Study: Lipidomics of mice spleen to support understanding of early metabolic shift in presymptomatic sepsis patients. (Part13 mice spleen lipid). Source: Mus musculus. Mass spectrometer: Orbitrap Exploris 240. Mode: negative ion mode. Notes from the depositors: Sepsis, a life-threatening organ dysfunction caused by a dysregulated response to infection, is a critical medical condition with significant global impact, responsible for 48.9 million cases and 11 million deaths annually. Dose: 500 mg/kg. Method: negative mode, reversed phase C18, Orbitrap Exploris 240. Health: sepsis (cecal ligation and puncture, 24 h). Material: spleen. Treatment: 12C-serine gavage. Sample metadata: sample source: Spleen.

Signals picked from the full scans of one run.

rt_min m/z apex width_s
5.39 810.036 4.0e5 5
5.39 848.545 3.6e5 7
5.39 949.161 3.6e5 6
5.40 729.178 1.2e6 17
5.40 926.054 7.6e5 7
5.40 655.066 6.5e5 5
5.40 950.161 3.5e5 4
5.40 906.131 3.2e5 5
5.40 728.107 2.6e5 6
5.41 656.067 4.5e5 5
5.41 874.050 4.0e5 8
5.41 657.066 3.1e5 5
5.41 871.142 2.9e5 6
5.42 815.040 1.2e6 8
5.42 863.159 3.0e5 6
5.42 856.181 3.0e5 6
5.42 298.047 2.9e5 5
5.43 956.151 2.0e6 6
5.43 875.147 1.7e6 6
5.43 1018.020 1.2e6 6
5.43 940.161 1.1e6 5
5.43 939.160 1.0e6 5
5.43 785.180 7.3e5 6
5.43 741.213 6.9e5 6
5.43 371.066 4.6e5 6
5.43 846.156 3.3e5 7
5.43 727.107 3.0e5 6
5.43 857.181 2.9e5 7
5.43 830.103 2.7e5 8
5.44 826.066 2.2e6 7
5.44 1007.148 2.1e6 6
5.44 929.132 2.1e6 6
5.44 842.127 1.7e6 6
5.44 1028.049 1.5e6 7
5.44 297.047 1.1e6 5
5.44 1438.302 8.2e5 5
5.44 742.214 5.7e5 5
5.44 1430.271 4.5e5 6
5.44 1038.078 4.4e5 8
5.44 1448.330 3.8e5 6
5.44 1419.376 3.5e5 5
5.44 952.141 3.3e5 6
5.44 827.227 2.9e5 6
5.45 814.040 2.2e6 6
5.45 1020.018 1.6e6 6
5.45 812.041 1.6e6 8
5.45 816.037 1.1e6 8
5.45 849.111 1.1e6 5
5.45 820.069 4.0e5 14
5.45 748.513 2.6e5 8
5.46 882.052 4.0e5 5
5.46 872.053 2.9e5 8
5.50 884.053 6.3e5 8
5.51 808.037 3.6e5 7
5.53 893.087 6.4e5 11
5.53 886.055 5.1e5 22
5.53 801.139 3.0e5 15
5.54 955.121 9.7e5 6
5.54 832.513 3.3e5 8
5.55 833.035 9.6e5 5
5.55 894.085 7.7e5 12
5.55 811.127 7.4e5 5
5.55 902.113 5.5e5 7
5.55 831.112 5.2e5 7
5.55 928.014 4.7e5 6
5.55 798.529 4.3e5 7
5.55 905.977 2.8e5 6
5.56 953.122 1.2e6 7
5.56 815.139 9.3e5 5
5.56 1487.286 9.0e5 4
5.56 671.099 8.7e5 5
5.56 802.121 4.3e5 4
5.56 938.042 3.9e5 5
5.56 866.007 3.8e5 7
5.56 925.505 3.4e5 5
5.56 744.052 3.3e5 6
5.56 895.008 2.8e5 6
5.57 891.008 6.9e5 6
5.57 653.087 5.1e5 6
5.57 901.038 3.9e5 7
5.58 876.038 6.5e5 7
5.58 904.114 4.5e5 10
5.59 819.137 2.9e5 8
5.63 885.196 2.6e5 5
5.64 884.055 6.1e5 14
5.64 896.085 4.2e5 12
5.67 1020.018 2.4e6 7
5.67 1007.148 2.2e6 8
5.67 1018.020 1.8e6 8
5.67 929.132 1.5e6 9
5.67 932.130 1.0e6 10
5.67 875.563 6.6e5 14
5.67 1066.025 3.8e5 6
5.67 221.842 3.4e5 23
5.68 956.153 1.8e6 6
5.68 849.111 9.8e5 6
5.68 1064.027 3.1e5 6
5.68 1055.995 2.9e5 5
5.69 1038.078 1.6e6 6
5.69 899.151 5.0e5 9
5.69 983.051 4.7e5 6
5.69 1055.130 4.3e5 6
5.69 882.058 3.7e5 16
5.69 755.133 3.5e5 6
5.69 965.156 3.0e5 6
5.70 821.113 3.7e5 7
5.70 951.521 2.8e5 7
5.72 874.560 1.1e6 15
5.72 219.845 5.3e5 23
5.72 833.518 3.9e5 7
5.74 871.999 5.6e5 7
5.74 760.492 4.7e5 6
5.75 857.131 2.0e6 6
5.75 868.003 9.4e5 6
5.75 858.069 5.2e5 6
5.75 801.120 3.5e5 7
5.75 882.028 3.2e5 3
5.75 808.136 3.1e5 4
5.76 782.497 1.8e6 7
5.76 779.115 1.3e6 6
5.76 860.111 1.1e6 5
5.76 793.136 4.3e5 5
5.76 807.137 3.5e5 4
5.76 802.121 3.0e5 5
5.76 917.097 2.9e5 5
5.76 806.140 2.6e5 5
5.77 817.158 2.7e6 5
5.77 824.544 1.9e6 7
5.77 840.009 1.8e6 7
5.77 838.011 1.5e6 7
5.77 848.040 1.5e6 7
5.77 747.115 1.2e6 5
5.77 727.107 1.1e6 5
5.77 655.067 9.5e5 5
5.77 944.020 8.6e5 5
5.77 892.084 7.9e5 22
5.77 853.135 7.2e5 5
5.77 919.074 6.8e5 5
5.77 810.508 6.5e5 7
5.77 937.998 6.2e5 5
5.77 880.152 6.2e5 5
5.77 210.950 4.6e5 33
5.77 922.076 3.9e5 5
5.77 948.024 3.5e5 5
5.77 951.137 2.8e5 5
5.78 952.051 1.0e6 5
5.78 774.529 8.4e5 8
5.78 979.129 8.2e5 5
5.78 990.027 4.6e5 5
5.78 256.955 4.3e5 31
5.78 962.081 4.0e5 7
5.78 988.028 3.7e5 5
5.78 929.966 3.5e5 6
5.78 797.533 2.6e5 7
5.79 942.024 6.2e5 5
5.79 829.980 4.5e5 7
5.79 979.997 3.3e5 5
5.79 827.983 2.8e5 7
5.81 952.139 4.8e5 10
5.83 1038.078 2.3e6 6
5.83 1043.019 3.0e5 7
5.83 965.080 2.8e5 8
5.84 956.151 2.8e6 6
5.84 935.125 7.6e5 8
5.84 821.113 4.8e5 7
5.84 965.156 4.6e5 6
5.84 1055.128 4.0e5 6
5.84 1066.026 3.6e5 6
5.84 1064.027 3.5e5 6
5.84 1027.056 3.3e5 6
5.84 1055.994 2.9e5 8
5.84 731.064 2.8e5 7
5.84 1080.035 2.7e5 7
5.85 849.111 1.8e6 6
5.85 876.147 1.1e6 7
5.85 808.513 6.7e5 11
5.85 983.051 5.7e5 6
5.85 1026.059 3.0e5 6
5.87 733.549 3.9e5 7
5.88 883.059 3.2e5 18
5.89 778.044 2.6e6 5
5.89 788.073 1.8e6 5
5.89 770.013 9.2e5 5
5.89 768.016 6.9e5 5
5.89 798.102 6.5e5 5
5.89 741.154 3.3e5 5
5.90 782.040 1.2e6 6
5.91 859.534 7.1e5 7
5.93 939.161 2.7e6 6
5.95 895.085 3.2e5 10
5.96 873.997 1.5e6 8
5.96 758.497 8.6e5 7
5.96 802.122 6.9e5 7
5.96 905.112 5.4e5 7
5.96 877.040 5.0e5 7
5.96 893.087 4.2e5 10
5.96 876.040 4.2e5 8
5.96 654.089 3.8e5 6
5.97 671.099 1.2e6 6
5.97 831.112 7.3e5 7
